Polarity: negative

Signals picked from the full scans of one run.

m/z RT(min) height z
490.777 10.80 1.7e1 -
298.783 10.80 1.6e1 -
180.869 10.80 1.4e1 -
316.751 10.81 1.5e1 -
321.741 10.81 1.1e1 -
322.748 10.83 1.7e1 -
180.936 10.83 1.5e1 -
163.883 10.83 1.3e1 -
257.828 10.83 9.1e0 -
600.641 10.83 6.9e0 -
190.881 10.85 2.2e1 -
123.963 10.85 1.1e1 -
144.890 10.87 3.8e1 -
490.770 10.87 2.2e1 -
317.742 10.87 1.2e1 -
503.691 10.87 7.1e0 -
243.851 10.88 2.3e1 -
104.927 10.88 1.8e1 -
322.741 10.88 1.6e1 -
431.785 10.88 8.1e0 -
240.855 10.90 2.8e1 -
531.694 10.90 2.1e1 -
117.922 10.90 1.8e1 -
303.769 10.90 1.7e1 -
634.566 10.90 8.1e0 -
306.768 10.92 2.8e1 -
418.781 10.92 2.1e1 -
542.707 10.92 1.5e1 -
344.845 10.93 3.1e1 -
146.924 10.93 1.8e1 -
236.862 10.93 1.7e1 -
270.859 10.95 2.8e1 -
306.779 10.95 2.7e1 -
204.882 10.95 1.8e1 -
647.621 10.95 9.1e0 -
308.776 10.97 2.9e1 -
305.778 10.97 2.2e1 -
163.888 10.97 1.4e1 -
102.934 10.98 3.2e1 -
218.826 10.98 1.8e1 -
201.890 10.98 1.6e1 -
189.882 10.98 1.1e1 -
174.858 11.00 3.7e1 -
246.853 11.00 2.2e1 -
258.817 11.00 1.5e1 -
222.820 11.00 1.4e1 -
242.851 11.02 2.5e1 -
176.897 11.02 1.5e1 -
192.881 11.02 8.1e0 -
270.855 11.04 3.0e1 -
303.775 11.04 2.1e1 -
186.884 11.04 1.2e1 -
420.781 11.04 1.2e1 -
145.892 11.05 1.7e1 -
301.780 11.07 2.0e1 -
219.824 11.07 1.2e1 -
250.933 11.07 1.1e1 -
589.604 11.07 7.0e0 -
304.776 11.09 3.1e1 -
190.884 11.09 2.1e1 -
527.696 11.09 1.5e1 -
234.870 11.09 1.4e1 -
342.847 11.10 2.6e1 -
176.853 11.10 2.2e1 -
529.700 11.10 1.6e1 -
264.811 11.10 1.5e1 -
326.818 11.10 1.0e1 -
175.871 11.10 8.1e0 -
531.705 11.12 1.9e1 -
416.751 11.14 1.3e1 -
526.659 11.14 1.0e1 -
201.888 11.15 2.1e1 -
300.790 11.15 1.5e1 -
189.848 11.15 1.2e1 -
321.742 11.15 1.1e1 -
160.933 11.15 9.7e0 -
181.888 11.15 8.1e0 -
340.846 11.17 2.8e1 -
242.894 11.17 1.6e1 -
188.881 11.17 1.6e1 -
566.699 11.19 1.3e1 -
318.744 11.21 1.5e1 -
564.678 11.21 1.1e1 -
204.883 11.22 1.7e1 -
366.753 11.22 8.6e0 -
298.855 11.22 7.8e0 -
238.862 11.24 1.7e1 -
416.757 11.24 1.2e1 -
136.886 11.24 1.1e1 -
199.846 11.24 8.1e0 -
300.865 11.24 8.1e0 -
182.929 11.26 1.3e1 -
174.894 11.27 1.2e1 -
184.886 11.27 1.1e1 -
222.819 11.27 1.1e1 -
488.698 11.27 9.4e0 -
521.677 11.27 6.1e0 -
240.854 11.29 2.8e1 -
322.745 11.29 2.0e1 -
101.933 11.29 1.0e1 -
383.790 11.29 7.1e0 -
102.931 11.31 3.1e1 -
240.859 11.31 2.9e1 -
316.853 11.31 1.4e1 -
166.884 11.31 1.3e1 -
234.857 11.31 9.8e0 -
744.510 11.31 8.8e0 -
117.926 11.34 3.4e1 -
418.785 11.34 2.2e1 -
265.139 11.34 1.9e1 -
446.698 11.34 1.3e1 -
126.900 11.34 8.1e0 -
140.894 11.36 2.2e1 -
117.923 11.36 2.2e1 -
176.855 11.38 2.4e1 -
148.895 11.38 1.8e1 -
102.965 11.38 1.4e1 -
136.890 11.38 1.3e1 -
189.881 11.38 9.1e0 -
429.782 11.39 3.3e1 -
305.774 11.39 2.1e1 -
314.749 11.39 1.7e1 -
145.893 11.39 1.7e1 -
104.926 11.39 1.5e1 -
192.879 11.39 1.0e1 -
627.650 11.39 8.1e0 -
344.842 11.43 2.8e1 -
238.858 11.43 2.1e1 -
316.861 11.43 1.8e1 -
317.751 11.43 1.3e1 -
494.720 11.44 1.7e1 -
316.744 11.44 1.2e1 -
158.935 11.44 1.1e1 -
134.889 11.44 1.0e1 -
246.844 11.46 2.5e1 -
262.815 11.48 2.8e1 -
201.883 11.48 2.3e1 -
531.714 11.48 2.3e1 -
648.626 11.48 6.1e0 -
242.860 11.49 3.4e1 -
300.781 11.49 1.4e1 -
300.863 11.49 1.0e1 -
323.741 11.49 9.1e0 -
123.965 11.51 1.1e1 -
202.887 11.53 4.2e1 -
741.463 11.53 1.6e1 -
362.718 11.53 1.6e1 -
488.762 11.53 1.4e1 -
146.893 11.55 3.6e1 -
144.889 11.55 3.4e1 -
831.475 11.55 1.3e1 -
772.503 11.55 8.1e0 -
562.662 11.55 8.0e0 -
270.856 11.56 2.4e1 -
217.819 11.56 1.1e1 -
447.706 11.56 7.1e0 -
260.815 11.58 1.7e1 -
142.889 11.58 1.5e1 -
238.865 11.58 1.5e1 -
178.847 11.58 1.4e1 -
280.794 11.58 1.3e1 -
136.891 11.60 1.1e1 -
112.981 11.60 1.1e1 -
297.142 11.60 1.1e1 -
245.810 11.63 1.7e1 -
402.803 11.65 1.2e1 -
429.786 11.66 2.7e1 -
401.786 11.66 1.7e1 -
100.932 11.72 3.4e1 -
204.878 11.72 1.7e1 -
296.786 11.72 1.2e1 -
540.700 11.72 7.1e0 -
340.847 11.73 3.1e1 -
344.842 11.73 2.8e1 -
244.845 11.75 1.8e1 -
218.824 11.75 1.0e1 -
420.767 11.75 9.5e0 -
199.843 11.77 1.0e1 -
475.794 11.78 9.1e0 -
590.628 11.78 8.2e0 -
344.849 11.80 3.1e1 -
118.919 11.80 2.1e1 -
117.921 11.80 1.9e1 -
401.795 11.80 1.5e1 -
416.776 11.80 1.4e1 -
174.894 11.80 1.3e1 -
136.885 11.80 1.2e1 -
134.890 11.80 1.0e1 -
264.817 11.82 1.4e1 -
226.816 11.82 9.2e0 -
260.811 11.83 2.7e1 -
305.775 11.83 1.7e1 -
310.770 11.83 1.2e1 -
743.471 11.83 1.1e1 -
101.967 11.85 2.0e1 -
296.780 11.85 1.0e1 -
609.632 11.85 6.1e0 -
175.859 11.89 1.0e1 -
202.885 11.90 4.0e1 -
174.857 11.90 3.3e1 -
206.869 11.90 1.4e1 -
527.698 11.92 1.8e1 -
314.756 11.92 1.3e1 -
429.791 11.94 2.5e1 -
240.858 11.94 2.1e1 -
102.962 11.94 1.4e1 -
322.753 11.95 2.4e1 -
101.963 11.97 2.4e1 -
160.930 11.97 1.2e1 -
146.931 11.97 9.2e0 -
176.853 11.99 2.4e1 -
346.816 11.99 1.7e1 -
533.696 11.99 1.4e1 -
114.932 11.99 1.4e1 -
342.838 12.00 2.3e1 -
238.864 12.00 1.8e1 -
390.782 12.00 1.4e1 -
264.900 12.00 8.1e0 -
270.858 12.04 2.9e1 -
118.923 12.04 1.9e1 -
136.889 12.04 1.6e1 -
344.839 12.06 2.6e1 -
142.888 12.06 2.3e1 -
236.866 12.06 1.1e1 -
743.454 12.06 1.1e1 -
427.775 12.06 8.2e0 -
262.815 12.07 2.2e1 -
101.931 12.07 1.2e1 -
744.478 12.07 8.6e0 -
368.764 12.07 8.1e0 -
224.818 12.07 8.1e0 -
420.784 12.09 1.4e1 -
237.862 12.09 7.1e0 -
243.857 12.11 1.1e1 -
176.887 12.11 1.1e1 -
305.777 12.12 1.4e1 -
145.894 12.14 1.7e1 -
182.931 12.14 1.3e1 -
392.788 12.14 9.1e0 -
420.770 12.14 9.1e0 -
295.801 12.14 7.1e0 -
306.781 12.16 1.8e1 -
187.877 12.16 1.3e1 -
259.815 12.16 1.2e1 -
183.004 12.16 6.1e0 -
344.848 12.17 2.4e1 -
302.777 12.17 1.7e1 -
204.882 12.17 1.5e1 -
192.878 12.17 1.0e1 -
189.842 12.17 8.1e0 -
123.967 12.17 7.1e0 -
241.850 12.17 5.7e0 -
148.896 12.19 1.5e1 -
245.808 12.19 1.0e1 -
340.847 12.21 3.1e1 -
261.806 12.21 1.4e1 -
104.926 12.21 9.1e0 -
309.772 12.21 6.1e0 -
342.839 12.23 1.9e1 -
304.792 12.23 1.8e1 -
137.004 12.24 2.0e1 -
300.791 12.26 1.6e1 -
126.903 12.26 1.0e1 -
114.932 12.26 7.1e0 -
202.884 12.28 3.9e1 -
593.140 12.28 3.6e1 -
174.858 12.28 3.5e1 -
390.789 12.28 8.1e0 -
240.855 12.29 2.4e1 -
564.689 12.31 1.5e1 -
144.920 12.31 1.4e1 -
101.964 12.33 3.3e1 -
302.772 12.33 2.1e1 -
206.869 12.33 1.4e1 -
143.892 12.34 2.4e1 -
429.788 12.34 2.2e1 -
344.846 12.36 2.4e1 -
220.819 12.36 1.7e1 -
268.866 12.36 5.1e0 -
192.925 12.38 1.4e1 -
270.852 12.40 2.3e1 -
457.779 12.40 9.1e0 -
340.846 12.41 2.5e1 -
242.856 12.41 1.9e1 -
167.968 12.41 1.0e1 -
305.782 12.41 1.0e1 -
348.814 12.41 6.1e0 -
201.886 12.43 2.4e1 -
533.703 12.43 1.2e1 -
530.694 12.43 8.1e0 -
190.882 12.45 1.4e1 -
316.861 12.45 1.2e1 -
490.787 12.45 1.0e1 -
102.930 12.46 3.0e1 -
832.494 12.46 1.0e1 -
312.772 12.46 7.1e0 -
342.848 12.48 3.2e1 -
593.134 12.48 2.0e1 -
102.965 12.48 1.7e1 -
296.857 12.48 1.0e1 -
248.850 12.50 1.2e1 -
136.886 12.50 1.0e1 -
245.853 12.50 1.0e1 -
271.866 12.50 1.0e1 -
748.542 12.50 7.1e0 -
146.893 12.51 3.5e1 -
198.892 12.51 2.0e1 -
142.887 12.51 2.0e1 -
241.855 12.53 9.1e0 -
314.844 12.53 8.0e0 -
636.712 12.53 6.1e0 -
308.764 12.55 1.2e1 -
217.821 12.55 9.7e0 -
127.924 12.57 8.4e0 -
199.847 12.57 8.1e0 -
113.925 12.57 6.1e0 -
299.772 12.57 5.9e0 -
145.895 12.58 1.3e1 -
319.748 12.58 1.2e1 -
298.859 12.58 8.7e0 -
124.963 12.58 5.1e0 -
320.742 12.60 1.9e1 -
102.961 12.60 1.8e1 -
140.897 12.60 1.7e1 -
125.927 12.60 4.1e0 -
270.858 12.62 2.4e1 -
246.855 12.62 1.9e1 -
696.552 12.62 6.1e0 -
264.813 12.63 1.5e1 -
182.929 12.63 1.1e1 -
174.893 12.65 1.7e1 -
368.964 12.65 7.1e0 -
176.853 12.67 2.1e1 -
490.759 12.67 1.7e1 -
250.136 12.67 9.1e0 -
418.774 12.68 1.2e1 -
344.839 12.70 2.9e1 -
112.983 12.70 1.1e1 -
126.899 12.70 8.1e0 -
175.860 12.70 7.5e0 -
401.804 12.70 7.1e0 -
180.935 12.72 1.6e1 -
776.542 12.72 6.1e0 -
142.890 12.74 2.2e1 -
143.896 12.74 1.8e1 -
190.885 12.74 1.8e1 -
486.273 12.74 1.7e1 -
416.777 12.74 8.9e0 -
427.782 12.74 8.1e0 -
457.780 12.74 8.1e0 -
302.792 12.75 1.0e1 -
483.717 12.75 7.1e0 -
530.671 12.75 6.1e0 -
161.888 12.77 3.8e1 -
201.885 12.77 3.0e1 -
238.858 12.79 1.3e1 -
102.964 12.79 1.3e1 -
158.934 12.79 1.1e1 -
146.894 12.80 2.5e1 -
593.133 12.80 2.2e1 -
831.502 12.80 1.6e1 -
104.925 12.80 1.3e1 -
134.889 12.80 1.0e1 -
640.706 12.80 5.1e0 -
142.885 12.82 2.4e1 -
208.860 12.82 8.4e0 -
203.889 12.82 7.2e0 -
143.892 12.84 1.9e1 -
146.922 12.84 1.5e1 -
242.850 12.84 1.4e1 -
145.891 12.84 1.4e1 -
142.941 12.84 8.1e0 -
330.822 12.85 5.1e0 -
338.789 12.85 4.2e0 -
340.851 12.87 3.2e1 -
529.694 12.87 1.9e1 -
204.882 12.87 1.6e1 -
188.882 12.87 1.5e1 -
180.843 12.87 1.0e1 -
345.858 12.87 7.1e0 -
117.924 12.89 2.7e1 -
238.865 12.89 1.4e1 -
401.787 12.89 1.3e1 -
296.791 12.89 8.1e0 -
741.456 12.91 2.5e1 1
311.158 12.91 2.3e1 -
118.921 12.91 2.0e1 -
101.965 12.91 1.7e1 -
222.821 12.91 7.1e0 -
192.923 12.91 7.1e0 -
266.809 12.91 6.2e0 -
178.880 12.92 5.8e0 -
486.277 12.94 3.7e1 -
138.887 12.94 1.1e1 -
144.890 12.96 2.6e1 -
198.888 12.96 1.9e1 -
189.877 12.96 8.6e0 -
243.802 12.96 8.1e0 -
446.726 12.96 8.1e0 -
202.886 12.97 3.4e1 -
